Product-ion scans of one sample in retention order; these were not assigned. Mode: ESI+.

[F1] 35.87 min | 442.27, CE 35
very strong (60-100%): 292.86. strong (25-60%): 163.06; 295.02. medium (5-25%): 145.04; 217.02; 240.98; 258.91; 262.26; 276.96; 398.16; 424.48. weak (0-5%): 262.99; 309.93; 361.29.

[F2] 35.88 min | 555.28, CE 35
very strong (60-100%): 369.18; 537.18; 538.26. strong (25-60%): 227.11; 335.11; 393.24; 426.45. medium (5-25%): 370.16; 371.26; 403.21; 404.21; 409.23; 482.43; 493.40.

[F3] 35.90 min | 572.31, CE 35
very strong (60-100%): 536.89. strong (25-60%): 227.23; 311.07; 554.91. medium (5-25%): 191.17; 329.10; 391.26; 392.30; 409.32; 410.30; 518.62; 519.32; 535.97; 554.17.

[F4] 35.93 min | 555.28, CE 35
very strong (60-100%): 227.19; 369.26; 537.27. strong (25-60%): 371.21; 387.33; 391.18; 393.22; 469.38; 483.23; 493.22; 511.20; 512.32; 538.42. medium (5-25%): 370.24.

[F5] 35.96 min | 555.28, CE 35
very strong (60-100%): 511.27. strong (25-60%): 369.18; 391.04; 393.39; 512.31; 537.24; 538.25. medium (5-25%): 227.19; 335.19; 347.14; 375.26; 387.29; 389.31; 493.35.

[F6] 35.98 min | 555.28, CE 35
very strong (60-100%): 511.28. strong (25-60%): 537.24. medium (5-25%): 227.16; 305.26; 335.14; 347.23; 369.16; 375.25; 387.08; 389.25; 391.18; 393.26; 512.31; 538.41.

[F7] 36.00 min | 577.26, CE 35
very strong (60-100%): 559.27. strong (25-60%): 409.10. medium (5-25%): 249.13; 393.23; 411.23; 560.25. weak (0-5%): 291.15; 321.07; 351.07; 367.11; 369.18; 410.13; 491.29; 517.20.

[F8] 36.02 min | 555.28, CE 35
very strong (60-100%): 511.26. strong (25-60%): 537.25. medium (5-25%): 305.16; 335.09; 347.08; 369.17; 389.22; 391.06; 393.17; 423.24; 493.37; 495.16; 512.20; 538.30.

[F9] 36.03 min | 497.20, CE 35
very strong (60-100%): 335.29; 419.18; 479.13. strong (25-60%): 311.08; 317.24; 319.25; 369.25; 453.34. medium (5-25%): 309.28; 329.05; 345.12; 424.23; 461.32; 489.36.

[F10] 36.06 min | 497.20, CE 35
very strong (60-100%): 479.19. strong (25-60%): 317.24; 329.24; 335.24; 369.34; 419.10; 453.26. medium (5-25%): 256.90; 311.13; 423.99; 425.15; 439.41; 451.19; 461.13.

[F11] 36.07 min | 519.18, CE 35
very strong (60-100%): 351.17; 491.24. medium (5-25%): 309.22; 473.24; 501.17. weak (0-5%): 235.07; 279.11; 333.21; 455.22; 483.20.

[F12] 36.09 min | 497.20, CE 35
very strong (60-100%): 369.13. strong (25-60%): 453.22; 479.20. medium (5-25%): 309.22; 317.28; 329.18; 335.29; 345.23; 351.16; 419.07; 424.24; 437.13; 451.24; 461.23.

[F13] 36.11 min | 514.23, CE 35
very strong (60-100%): 353.51; 383.30; 497.26. strong (25-60%): 177.07; 317.18; 349.20; 351.16; 352.33; 370.24; 441.03; 468.34; 496.26. medium (5-25%): 381.42; 453.31.

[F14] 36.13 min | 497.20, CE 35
very strong (60-100%): 369.17. strong (25-60%): 351.18. medium (5-25%): 309.15; 453.26; 479.29. weak (0-5%): 249.07; 279.14; 317.13; 329.14; 335.29; 345.25; 419.09; 437.33; 461.32.

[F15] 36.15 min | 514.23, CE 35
very strong (60-100%): 334.22; 366.36; 370.18; 496.35; 497.20. strong (25-60%): 320.04; 336.18; 352.31; 369.22; 431.65; 452.16; 468.37; 495.63; 500.33.

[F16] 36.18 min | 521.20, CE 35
very strong (60-100%): 503.15. weak (0-5%): 235.16; 485.16.

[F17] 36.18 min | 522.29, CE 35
very strong (60-100%): 504.18. medium (5-25%): 486.15; 486.88. weak (0-5%): 235.14; 236.18; 311.13; 504.96.

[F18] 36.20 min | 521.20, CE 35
very strong (60-100%): 503.16. weak (0-5%): 235.17; 485.23.

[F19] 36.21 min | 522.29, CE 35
very strong (60-100%): 504.15. medium (5-25%): 486.19; 486.91. weak (0-5%): 235.12; 236.18; 311.21; 469.16; 505.03.

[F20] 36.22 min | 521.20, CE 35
very strong (60-100%): 503.19. weak (0-5%): 235.11; 485.16.

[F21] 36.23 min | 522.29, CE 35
very strong (60-100%): 504.16. medium (5-25%): 486.23; 486.89. weak (0-5%): 235.09; 236.11; 311.17; 469.06; 505.04.

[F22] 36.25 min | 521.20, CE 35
very strong (60-100%): 503.16. weak (0-5%): 235.17; 485.20.

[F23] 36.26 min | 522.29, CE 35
very strong (60-100%): 504.15. medium (5-25%): 311.12; 486.72. weak (0-5%): 235.10; 236.14; 329.14; 469.24; 485.74; 504.96.

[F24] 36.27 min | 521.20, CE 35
very strong (60-100%): 503.16. weak (0-5%): 235.07; 485.24.

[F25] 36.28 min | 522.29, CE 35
very strong (60-100%): 504.20. medium (5-25%): 486.14; 486.86. weak (0-5%): 235.19; 236.14; 311.21; 329.04; 469.15; 504.94.

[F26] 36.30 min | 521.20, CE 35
very strong (60-100%): 503.19. weak (0-5%): 235.05; 369.34; 485.19.

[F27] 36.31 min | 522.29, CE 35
very strong (60-100%): 504.17. medium (5-25%): 310.98; 486.77. weak (0-5%): 235.10; 236.15; 275.22; 328.78; 468.98; 485.63; 504.87.

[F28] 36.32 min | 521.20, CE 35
very strong (60-100%): 503.17. weak (0-5%): 235.12; 369.17; 485.21.

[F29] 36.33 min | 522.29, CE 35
very strong (60-100%): 504.21. medium (5-25%): 370.29; 486.22; 486.87. weak (0-5%): 235.17; 236.10; 311.10; 360.23; 369.26; 391.21; 468.55; 469.35; 494.17; 505.13.

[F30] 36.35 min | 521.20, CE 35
very strong (60-100%): 503.13. medium (5-25%): 369.31. weak (0-5%): 235.16; 337.34; 353.10; 359.31; 368.70; 485.20; 493.24.

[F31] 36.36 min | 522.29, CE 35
very strong (60-100%): 504.17. medium (5-25%): 329.47; 369.23; 370.23; 486.30. weak (0-5%): 235.04; 236.14; 310.98; 339.23; 351.29; 360.43; 413.00; 423.15; 494.48.

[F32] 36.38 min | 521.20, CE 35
very strong (60-100%): 503.24. medium (5-25%): 369.27; 485.21. weak (0-5%): 235.10; 329.25; 337.33; 341.26; 351.20; 355.26; 359.25; 391.09; 493.28.

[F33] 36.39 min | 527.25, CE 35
very strong (60-100%): 465.28; 481.25. strong (25-60%): 369.16; 509.26. medium (5-25%): 351.26. weak (0-5%): 199.23; 309.27; 333.16; 335.18; 347.36; 367.21; 395.30; 463.26; 491.30.

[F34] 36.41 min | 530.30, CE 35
very strong (60-100%): 369.21. medium (5-25%): 367.24; 399.28; 443.24. weak (0-5%): 203.18; 311.22; 317.21; 328.94; 333.24; 347.18; 351.23; 468.31; 512.19; 513.30.

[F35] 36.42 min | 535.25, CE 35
very strong (60-100%): 351.14.

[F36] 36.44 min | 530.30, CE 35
very strong (60-100%): 369.18. medium (5-25%): 311.08; 329.09; 367.14; 399.34; 443.31; 513.05. weak (0-5%): 167.21; 185.19; 203.11; 328.42; 347.13; 494.70; 512.23.

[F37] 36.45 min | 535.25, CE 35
very strong (60-100%): 351.17.

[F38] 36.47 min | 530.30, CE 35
very strong (60-100%): 369.21. strong (25-60%): 311.08; 329.12; 443.15. medium (5-25%): 167.19; 317.17; 347.02; 367.26; 399.31; 476.67; 494.42; 512.52. weak (0-5%): 292.94; 328.41.

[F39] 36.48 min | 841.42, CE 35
very strong (60-100%): 679.41; 823.37. strong (25-60%): 615.23; 629.25. medium (5-25%): 513.15; 527.42; 613.46; 661.38; 665.27; 680.59; 779.36; 810.18; 811.46; 818.14.

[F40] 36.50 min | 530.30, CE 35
very strong (60-100%): 311.13; 328.99. strong (25-60%): 369.12. medium (5-25%): 167.17; 347.08; 367.27; 443.29; 476.58; 494.21; 494.90; 512.52; 513.17. weak (0-5%): 292.54; 399.33.

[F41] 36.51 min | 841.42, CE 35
very strong (60-100%): 679.40; 823.38. strong (25-60%): 615.44; 629.31. medium (5-25%): 453.25; 492.78; 532.69; 584.38; 661.51; 670.97; 709.40; 776.66; 779.30; 795.22.

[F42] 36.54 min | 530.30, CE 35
very strong (60-100%): 311.11; 328.96; 367.15; 369.18. strong (25-60%): 512.55. medium (5-25%): 167.20; 293.00; 310.44; 317.19; 346.89; 443.20; 471.29; 494.29; 511.69.

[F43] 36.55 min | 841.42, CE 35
very strong (60-100%): 615.36; 629.38; 679.26; 823.00. strong (25-60%): 457.33; 583.92; 585.21; 621.14; 661.54; 680.29; 796.84; 813.46; 823.71. medium (5-25%): 678.27.

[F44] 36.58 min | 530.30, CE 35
very strong (60-100%): 369.24. strong (25-60%): 367.26. medium (5-25%): 512.10. weak (0-5%): 203.14; 310.91; 317.09; 329.15; 349.21; 350.24; 351.00; 399.37; 429.33; 438.53; 513.21.

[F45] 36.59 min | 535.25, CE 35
very strong (60-100%): 351.15.

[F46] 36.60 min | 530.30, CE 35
very strong (60-100%): 367.24; 369.22. medium (5-25%): 349.20; 350.42; 351.30; 398.26; 437.96; 468.36; 484.41; 486.54; 494.22; 512.31; 513.18. weak (0-5%): 372.34.

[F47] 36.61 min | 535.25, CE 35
very strong (60-100%): 351.15.

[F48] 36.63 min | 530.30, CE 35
very strong (60-100%): 367.13; 369.18. medium (5-25%): 351.19; 513.32. weak (0-5%): 203.19; 335.21; 346.98; 349.23; 350.35; 399.30; 468.27; 471.42; 484.42; 512.44.

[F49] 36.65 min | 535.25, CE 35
very strong (60-100%): 351.16.

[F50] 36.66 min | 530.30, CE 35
very strong (60-100%): 367.22; 369.17. medium (5-25%): 468.32; 484.23; 512.24; 513.22. weak (0-5%): 262.16; 347.11; 348.99; 350.34; 351.30; 372.18; 398.39; 399.39.

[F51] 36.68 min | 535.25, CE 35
very strong (60-100%): 351.13. weak (0-5%): 491.29.

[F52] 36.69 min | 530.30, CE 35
very strong (60-100%): 367.19; 369.10. medium (5-25%): 275.21; 335.17; 349.44; 350.39; 351.16; 372.06; 445.29; 468.37; 484.39; 512.31; 513.26; 520.63.

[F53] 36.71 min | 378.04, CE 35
very strong (60-100%): 309.98.

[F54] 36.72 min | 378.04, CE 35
very strong (60-100%): 309.95.

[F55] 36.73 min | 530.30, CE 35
very strong (60-100%): 367.18; 368.55; 369.36. strong (25-60%): 350.36; 351.42; 445.28; 512.36; 513.23. medium (5-25%): 335.15; 398.29; 399.34; 402.05; 410.61; 500.31.

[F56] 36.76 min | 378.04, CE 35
very strong (60-100%): 309.98.

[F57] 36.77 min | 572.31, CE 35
very strong (60-100%): 542.88; 554.38. strong (25-60%): 410.36; 498.31; 514.23; 536.55. medium (5-25%): 227.14; 365.24; 409.25; 411.25; 510.34; 513.32; 528.35; 562.96.

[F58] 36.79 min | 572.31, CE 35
very strong (60-100%): 554.26. strong (25-60%): 227.17; 410.48; 498.50; 514.41; 537.13; 543.18. medium (5-25%): 362.96; 365.19; 440.31; 484.33; 510.42; 528.39; 536.24.

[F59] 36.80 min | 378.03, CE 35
very strong (60-100%): 309.98.

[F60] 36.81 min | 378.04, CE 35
very strong (60-100%): 309.97.

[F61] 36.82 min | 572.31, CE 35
very strong (60-100%): 514.32. strong (25-60%): 542.80; 554.47. medium (5-25%): 363.15; 365.18; 409.17; 410.28; 411.36; 440.35; 484.25; 498.40; 501.11; 510.25; 537.09.

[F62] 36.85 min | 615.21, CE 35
very strong (60-100%): 287.07; 597.12. strong (25-60%): 311.11; 329.16; 579.18. medium (5-25%): 395.13; 407.27; 455.25. weak (0-5%): 293.25; 363.37; 409.17; 437.25; 453.18; 571.17.

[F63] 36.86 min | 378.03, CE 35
very strong (60-100%): 309.95.

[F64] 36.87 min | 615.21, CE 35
very strong (60-100%): 287.05; 597.09. strong (25-60%): 311.14; 329.19; 579.16. medium (5-25%): 395.20; 437.16; 455.20. weak (0-5%): 293.29; 353.12; 369.43; 391.23; 453.29; 571.19.

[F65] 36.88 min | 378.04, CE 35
very strong (60-100%): 309.98.

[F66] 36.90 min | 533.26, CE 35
very strong (60-100%): 445.20. weak (0-5%): 313.29; 317.06; 335.14; 401.25; 446.27.

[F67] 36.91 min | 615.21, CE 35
very strong (60-100%): 597.12. strong (25-60%): 287.11; 311.16; 329.21; 455.14. medium (5-25%): 369.26; 395.16; 437.17; 579.13. weak (0-5%): 377.20; 409.28; 467.35; 543.24; 553.31.

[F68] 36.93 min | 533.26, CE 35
very strong (60-100%): 445.23. weak (0-5%): 313.19; 317.17; 335.08; 401.26; 446.34.

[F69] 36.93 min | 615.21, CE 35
very strong (60-100%): 287.12; 455.16; 597.19. strong (25-60%): 311.18; 329.17; 395.22; 579.14. medium (5-25%): 369.25; 377.26; 437.11; 453.22; 543.25; 571.32; 596.51.

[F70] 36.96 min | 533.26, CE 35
very strong (60-100%): 445.21. weak (0-5%): 313.21; 317.14; 333.15; 335.13; 401.25; 446.25.

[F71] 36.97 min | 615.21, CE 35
very strong (60-100%): 597.29. strong (25-60%): 377.26; 395.21; 455.26; 579.25. medium (5-25%): 287.20; 329.07; 333.18; 369.19; 437.22; 453.23; 543.25; 571.42; 596.24.

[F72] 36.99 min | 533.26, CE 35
very strong (60-100%): 445.21. medium (5-25%): 335.08; 401.27. weak (0-5%): 275.20; 313.30; 317.18; 333.09; 446.24.

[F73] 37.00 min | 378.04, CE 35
very strong (60-100%): 309.98.

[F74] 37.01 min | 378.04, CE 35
very strong (60-100%): 309.96.

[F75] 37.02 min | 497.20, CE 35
very strong (60-100%): 369.18; 479.25. strong (25-60%): 351.15. medium (5-25%): 249.20; 309.26; 461.19. weak (0-5%): 333.16; 335.22; 345.16; 425.26; 439.21; 453.28.

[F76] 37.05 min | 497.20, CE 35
very strong (60-100%): 369.27; 479.24. strong (25-60%): 351.18. medium (5-25%): 309.14; 461.23. weak (0-5%): 249.21; 317.26; 333.17; 335.20; 345.13; 425.23; 439.29; 453.23; 488.35.

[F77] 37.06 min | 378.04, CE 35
very strong (60-100%): 310.01.

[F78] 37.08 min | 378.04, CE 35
very strong (60-100%): 309.98.

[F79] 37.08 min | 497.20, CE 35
very strong (60-100%): 351.15; 369.20; 479.24. medium (5-25%): 249.13; 309.25; 425.30; 461.18. weak (0-5%): 317.27; 333.23; 335.24; 345.31; 416.07; 439.30; 453.27.

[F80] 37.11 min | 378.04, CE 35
very strong (60-100%): 309.94.

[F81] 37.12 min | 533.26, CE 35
very strong (60-100%): 445.23. weak (0-5%): 313.27; 317.15; 335.14; 401.24; 446.24.

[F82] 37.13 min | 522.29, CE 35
very strong (60-100%): 487.12. strong (25-60%): 311.26; 354.13; 368.29; 369.20; 370.15; 486.36; 504.23. medium (5-25%): 310.51; 353.25; 361.29; 367.26; 469.08; 494.27.

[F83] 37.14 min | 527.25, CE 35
very strong (60-100%): 465.28; 481.30; 509.23. strong (25-60%): 369.19. medium (5-25%): 351.25. weak (0-5%): 309.14; 367.17; 447.22; 463.33; 491.24.

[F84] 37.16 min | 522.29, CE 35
very strong (60-100%): 487.01. strong (25-60%): 311.21. medium (5-25%): 167.27; 310.54; 321.07; 370.23; 451.13; 469.18; 486.15; 504.28. weak (0-5%): 275.00; 293.12; 369.23; 468.53.

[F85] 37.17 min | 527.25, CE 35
very strong (60-100%): 465.28; 481.30; 509.25. strong (25-60%): 369.21. medium (5-25%): 351.20; 491.24. weak (0-5%): 309.12; 367.21; 447.34; 463.34.

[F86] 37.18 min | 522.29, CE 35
very strong (60-100%): 487.05. strong (25-60%): 311.00. medium (5-25%): 167.05; 320.98; 354.28; 369.22; 370.25; 451.28; 468.44; 469.19; 486.37; 504.23. weak (0-5%): 353.30; 367.13.

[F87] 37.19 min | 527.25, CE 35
very strong (60-100%): 465.26; 481.26; 509.28. strong (25-60%): 369.18. medium (5-25%): 351.15. weak (0-5%): 309.25; 367.20; 447.37; 463.31; 491.28.

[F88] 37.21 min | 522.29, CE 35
very strong (60-100%): 487.08. strong (25-60%): 311.06; 468.90; 486.46. medium (5-25%): 149.19; 167.23; 310.45; 353.25; 369.18; 370.25; 450.81; 451.43; 494.27; 504.16.

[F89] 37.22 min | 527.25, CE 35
very strong (60-100%): 465.26; 481.27; 509.26. strong (25-60%): 369.18. medium (5-25%): 351.23. weak (0-5%): 309.24; 367.22; 447.34; 463.34; 491.30.

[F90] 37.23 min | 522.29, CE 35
very strong (60-100%): 486.98. strong (25-60%): 311.06. medium (5-25%): 310.32; 354.30; 368.18; 369.20; 370.24; 438.31; 450.61; 469.15; 485.83; 494.33; 504.27. weak (0-5%): 275.06.

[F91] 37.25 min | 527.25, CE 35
very strong (60-100%): 465.29; 481.30; 509.26. strong (25-60%): 369.17. medium (5-25%): 351.15; 491.22. weak (0-5%): 309.18; 347.34; 367.19; 447.33; 463.32.

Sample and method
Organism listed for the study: Eucalyptus camaldulensis
Instrument: LTQ-FT (Thermo Fisher Scientific)
Run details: isolate: KDRI2022_SE32_EC0001; organism: Eucalyptus camaldulensis; tissue: leaf
Study: Eucalyptus camaldulensis leaf metabolite analysis
Accession: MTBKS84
